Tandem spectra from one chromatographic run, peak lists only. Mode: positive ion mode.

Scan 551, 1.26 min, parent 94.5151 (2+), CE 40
51.9953 / 5
55.0182 / 12
56.9651 / 100
58.0290 / 6
62.9901 / 12
64.9548 / 6
67.0545 / 22
67.5100 / 5
71.0291 / 20
76.5154 / 16
80.0343 / 7
128.9857 / 16
146.9965 / 36
165.0072 / 6

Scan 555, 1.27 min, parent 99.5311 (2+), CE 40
56.9651 / 100
58.5048 / 9
60.0447 / 5
67.5100 / 43
72.0446 / 8
76.5151 / 72
77.0127 / 5
79.0179 / 19
85.5206 / 23
86.0180 / 4
87.0040 / 4
88.0232 / 26
97.0078 / 6

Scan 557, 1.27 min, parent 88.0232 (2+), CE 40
56.9651 / 100
58.5048 / 5
60.0448 / 6
67.5100 / 40
76.5152 / 54
79.0178 / 7
85.5205 / 18
88.0232 / 8

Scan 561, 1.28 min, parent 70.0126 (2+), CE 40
56.9651 / 100
67.5100 / 36
76.5153 / 44

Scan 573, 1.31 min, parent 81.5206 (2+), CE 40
56.9651 / 100
58.5048 / 6
60.9580 / 10
67.5100 / 43
69.5067 / 5
74.9752 / 4
76.5151 / 48
78.5118 / 5
85.5206 / 5

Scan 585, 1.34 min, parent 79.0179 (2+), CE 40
56.9651 / 100
58.5048 / 6
67.5100 / 40
76.5153 / 43
85.5206 / 6

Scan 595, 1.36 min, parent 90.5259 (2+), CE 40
56.9650 / 100
58.5048 / 6
67.5100 / 41
76.5151 / 54
79.0179 / 9
85.5206 / 9
88.0231 / 11

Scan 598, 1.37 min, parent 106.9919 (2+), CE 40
56.0499 / 10
56.9651 / 49
60.0448 / 5
60.9580 / 17
63.0066 / 35
78.9973 / 9
79.0543 / 33
83.5229 / 5
84.3635 / 4
88.9527 / 25
92.0703 / 5
92.0764 / 6
95.0492 / 5
97.0077 / 100
115.2159 / 5
119.9139 / 5
125.9427 / 5
125.9592 / 5
183.5938 / 5
186.1263 / 5
199.9653 / 5

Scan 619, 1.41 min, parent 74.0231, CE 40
52.0362 / 4
55.0545 / 16
56.0498 / 100
56.9651 / 26
57.0338 / 91
57.0700 / 6
58.0290 / 5

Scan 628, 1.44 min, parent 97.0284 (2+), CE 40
55.0182 / 6
56.0497 / 12
56.9651 / 100
60.0447 / 13
67.5100 / 19
69.0338 / 28
69.0450 / 11
70.0288 / 4
70.0402 / 5
72.9372 / 10
74.9754 / 4
76.5151 / 76
78.9971 / 19
79.0177 / 20
79.0543 / 5
80.0127 / 5
83.5228 / 12
85.5207 / 35
88.0232 / 18
97.0286 / 55

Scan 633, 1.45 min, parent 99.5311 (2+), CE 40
56.9651 / 100
58.5050 / 12
67.5100 / 44
71.0492 / 5
72.0443 / 10
76.5151 / 65
77.0127 / 4
79.0179 / 21
85.5204 / 26
88.0232 / 29
97.0078 / 12

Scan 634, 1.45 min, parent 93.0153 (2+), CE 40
51.9585 / 4
56.9651 / 100
57.0338 / 9
58.0288 / 7
60.9580 / 92
66.5092 / 4
69.5066 / 37
71.0291 / 6
72.9478 / 4
73.3782 / 5
75.0262 / 7
76.5151 / 6
76.9793 / 5
78.5117 / 53
79.8019 / 4
81.0018 / 5
81.0146 / 6
84.9596 / 41
86.9575 / 4
87.5170 / 6
90.0196 / 10
91.0098 / 5
95.0495 / 5
102.9700 / 9
120.9809 / 6

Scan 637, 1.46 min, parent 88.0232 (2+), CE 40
56.9651 / 100
58.5049 / 6
60.0447 / 4
67.5100 / 34
76.5152 / 53
79.0179 / 5
85.5205 / 22
88.0232 / 8

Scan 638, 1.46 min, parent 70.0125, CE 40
56.9651 / 100
67.5101 / 41

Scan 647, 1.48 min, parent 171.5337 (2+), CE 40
55.0546 / 6
56.9650 / 18
72.0445 / 16
83.0857 / 5
84.0444 / 6
84.9597 / 100
88.9524 / 6
89.0711 / 12
98.9753 / 15
102.9703 / 25
116.9856 / 4
120.9808 / 14
124.0153 / 15
139.0186 / 5
148.9774 / 21
155.0451 / 18
160.0265 / 17
169.0310 / 6

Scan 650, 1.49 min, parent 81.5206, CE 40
56.9651 / 100
60.9580 / 13

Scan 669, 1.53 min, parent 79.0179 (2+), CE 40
56.9651 / 100
58.5048 / 6
67.5100 / 41
76.5151 / 45
85.5204 / 7

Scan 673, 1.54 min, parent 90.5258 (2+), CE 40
56.9651 / 100
58.5048 / 7
67.5100 / 40
76.5151 / 56
79.0177 / 8
85.5204 / 11
88.0231 / 12

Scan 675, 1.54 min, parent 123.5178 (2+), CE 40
54.0340 / 9
56.9651 / 60
67.0543 / 11
67.5099 / 20
68.0496 / 8
76.5153 / 10
79.0177 / 40
79.0416 / 10
79.0543 / 24
80.0495 / 93
81.0446 / 100
85.0282 / 12
86.9555 / 9
88.0232 / 61
89.0073 / 5
92.0816 / 7
95.0491 / 24
95.0602 / 7
96.0445 / 58
97.0074 / 19
97.0282 / 6
98.0119 / 19
105.0031 / 53
112.0098 / 8
158.9959 / 11
161.0122 / 7
177.0069 / 25
198.8963 / 6

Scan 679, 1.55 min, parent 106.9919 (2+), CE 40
56.9651 / 25
60.9580 / 20
71.9293 / 5
78.9970 / 9
79.0542 / 26
83.5229 / 6
88.9529 / 28
93.0908 / 4
97.0077 / 100
125.0116 / 6
125.9601 / 6

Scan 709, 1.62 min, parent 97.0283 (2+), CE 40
56.0497 / 15
56.9424 / 4
56.9651 / 100
58.5050 / 4
60.0446 / 6
60.9867 / 6
67.5101 / 27
69.0338 / 30
69.0449 / 4
70.0287 / 5
76.5152 / 79
78.9969 / 27
80.0132 / 6
83.5231 / 15
85.5206 / 49
86.0179 / 6
88.0233 / 20
97.0286 / 55
134.0119 / 4

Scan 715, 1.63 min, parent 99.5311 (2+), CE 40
56.9651 / 100
58.5047 / 7
67.5099 / 33
72.0445 / 9
76.5152 / 63
79.0179 / 22
85.5205 / 19
88.0231 / 33
97.0077 / 14

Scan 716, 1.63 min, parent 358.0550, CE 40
61.0481 / 47
81.9244 / 53
84.9597 / 89
112.0508 / 98
152.1788 / 44
226.0140 / 100
244.0238 / 93

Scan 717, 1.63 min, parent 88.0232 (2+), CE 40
56.9651 / 100
58.5048 / 6
60.0447 / 4
67.5100 / 39
76.5152 / 54
79.0179 / 8
85.5205 / 13
88.0233 / 8

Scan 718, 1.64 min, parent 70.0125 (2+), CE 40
56.9651 / 100
67.5100 / 43
76.5151 / 41

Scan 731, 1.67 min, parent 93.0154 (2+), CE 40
56.9651 / 81
57.0338 / 10
58.0290 / 5
60.9580 / 100
67.5099 / 4
69.5067 / 58
70.8004 / 4
75.0262 / 9
76.5154 / 5
76.9793 / 4
78.5116 / 44
84.9596 / 32
91.0103 / 7
95.1233 / 4
102.9708 / 5
104.3763 / 5
137.0338 / 4
141.5405 / 5

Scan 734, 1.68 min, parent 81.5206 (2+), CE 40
56.9651 / 100
60.9580 / 16
67.5100 / 46
69.5069 / 7
76.5152 / 51
78.5118 / 8
85.5206 / 9

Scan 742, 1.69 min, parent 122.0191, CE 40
56.9651 / 23
61.0399 / 19
78.9969 / 5
80.0495 / 7
84.9597 / 100
97.0077 / 28
99.0029 / 5
102.9704 / 27
105.0031 / 6
122.0192 / 54

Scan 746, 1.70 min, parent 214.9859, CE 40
51.3545 / 21
56.9650 / 100
84.8447 / 20
89.5650 / 24
96.7643 / 22
120.5256 / 21
141.6174 / 20
190.9531 / 87

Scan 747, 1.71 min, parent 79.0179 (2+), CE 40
56.9651 / 100
58.5049 / 7
67.5100 / 40
76.5152 / 42
85.5205 / 6

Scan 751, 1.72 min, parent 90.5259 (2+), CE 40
56.9651 / 100
58.5049 / 6
67.5100 / 41
76.5151 / 54
79.0180 / 9
85.5204 / 10
88.0232 / 11

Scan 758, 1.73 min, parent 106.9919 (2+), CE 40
56.9650 / 24
60.0449 / 4
60.9580 / 6
68.9522 / 4
71.9293 / 4
79.0543 / 20
88.9525 / 24
97.0077 / 100
124.9737 / 4
125.9609 / 6

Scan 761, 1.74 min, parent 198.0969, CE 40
56.9651 / 23
63.0424 / 19
96.9982 / 23
174.9848 / 100

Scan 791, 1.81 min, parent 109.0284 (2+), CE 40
53.0390 / 4
56.0497 / 5
56.9651 / 100
60.0445 / 5
67.0541 / 6
67.5099 / 12
72.9370 / 5
74.9754 / 6
76.5151 / 30
79.0180 / 6
81.0697 / 6
84.0444 / 67
85.5203 / 15
88.0231 / 12
88.5151 / 35
90.9477 / 5
97.0073 / 4
97.5204 / 51
106.5257 / 14

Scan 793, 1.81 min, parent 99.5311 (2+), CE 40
56.9651 / 100
58.5048 / 6
67.5100 / 38
72.0443 / 9
76.5151 / 62
79.0177 / 19
84.0442 / 6
85.5206 / 21
88.0231 / 34
97.0077 / 12
97.0285 / 4

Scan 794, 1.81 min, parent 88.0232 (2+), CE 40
56.9651 / 100
58.5048 / 6
60.0447 / 5
67.5100 / 38
76.5152 / 55
79.0179 / 8
85.5206 / 14
88.0233 / 7

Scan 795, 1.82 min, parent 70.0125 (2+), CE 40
56.9651 / 100
67.5100 / 52
76.5151 / 59
85.5206 / 5

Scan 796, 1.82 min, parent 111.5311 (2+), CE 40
56.0498 / 10
56.9651 / 100
67.5100 / 18
76.5151 / 18
79.0179 / 22
83.0491 / 7
84.0444 / 64
85.5206 / 7
88.0232 / 20
88.5151 / 28
97.5205 / 36

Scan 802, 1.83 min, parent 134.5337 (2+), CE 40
56.9651 / 52
72.0806 / 8
84.0443 / 55
88.5151 / 36
97.0076 / 36
97.5204 / 100
100.0232 / 12
106.5257 / 18
109.0285 / 18
111.5179 / 6
125.0024 / 7
158.0125 / 5

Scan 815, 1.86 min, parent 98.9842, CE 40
56.9651 / 100
71.0493 / 5
72.0443 / 4
79.0177 / 26
88.0231 / 24
97.0077 / 23
97.0284 / 4
98.9841 / 55

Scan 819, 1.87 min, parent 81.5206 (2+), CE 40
56.9651 / 100
58.5049 / 4
60.9580 / 13
67.5100 / 38
69.5065 / 8
76.5152 / 44
78.5118 / 10
85.5207 / 5

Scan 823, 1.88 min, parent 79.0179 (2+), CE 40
56.9651 / 100
58.5048 / 5
67.5100 / 34
76.5151 / 48
85.5204 / 8

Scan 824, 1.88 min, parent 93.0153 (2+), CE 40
56.9651 / 100
57.0336 / 7
60.9580 / 84
67.5097 / 5
69.5065 / 47
75.0260 / 9
76.5153 / 9
78.5117 / 40
80.2297 / 4
81.0017 / 5
81.0143 / 7
81.9140 / 4
81.9957 / 4
84.9597 / 41
85.8770 / 4
87.5171 / 6
90.0198 / 8
91.0099 / 7
102.9704 / 9
120.9808 / 5

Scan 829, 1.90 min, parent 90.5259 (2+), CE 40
56.9651 / 100
58.5048 / 8
67.5100 / 43
76.5151 / 58
79.0179 / 8
85.5206 / 11
88.0232 / 12

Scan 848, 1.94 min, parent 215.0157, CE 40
56.9650 / 94
84.9600 / 23
159.8558 / 21
168.9489 / 26
179.1150 / 22
190.9527 / 100

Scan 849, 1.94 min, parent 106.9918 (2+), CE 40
56.9651 / 13
60.9580 / 16
78.9973 / 5
79.0545 / 26
88.9527 / 24
95.0488 / 4
97.0078 / 100
125.0111 / 5
125.9609 / 5

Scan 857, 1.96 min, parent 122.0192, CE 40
56.9651 / 24
61.0399 / 19
78.9970 / 5
84.9597 / 100
97.0077 / 26
99.0036 / 5
102.9704 / 24
105.0030 / 10
122.0192 / 42

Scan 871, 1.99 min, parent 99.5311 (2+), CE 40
56.9651 / 100
58.5048 / 7
67.5100 / 41
72.0443 / 9
76.5151 / 72
77.0126 / 5
79.0179 / 24
85.5207 / 20
88.0231 / 35
97.0077 / 14
97.0286 / 4

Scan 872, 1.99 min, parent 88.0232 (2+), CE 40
56.9651 / 100
58.5048 / 6
67.5100 / 37
76.5152 / 48
79.0179 / 7
85.5205 / 12
88.0231 / 9

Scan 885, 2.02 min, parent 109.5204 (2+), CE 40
56.9651 / 100
67.0291 / 6
67.0544 / 18
76.5151 / 27
79.9488 / 4
81.0699 / 8
82.0652 / 48
85.5206 / 5
87.0041 / 20
88.0232 / 17
88.9046 / 4
90.9032 / 8
90.9474 / 5
97.0077 / 9
98.0125 / 19
102.2278 / 4
105.0035 / 10
115.0067 / 5
133.0171 / 20
190.9806 / 4
194.0364 / 4
204.2008 / 4
206.6496 / 5

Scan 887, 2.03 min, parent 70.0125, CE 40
56.9651 / 100
67.5100 / 35

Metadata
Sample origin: Canis lupus familiaris
MS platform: Thermo Q Exactive Orbitrap
Material: serum
Sample: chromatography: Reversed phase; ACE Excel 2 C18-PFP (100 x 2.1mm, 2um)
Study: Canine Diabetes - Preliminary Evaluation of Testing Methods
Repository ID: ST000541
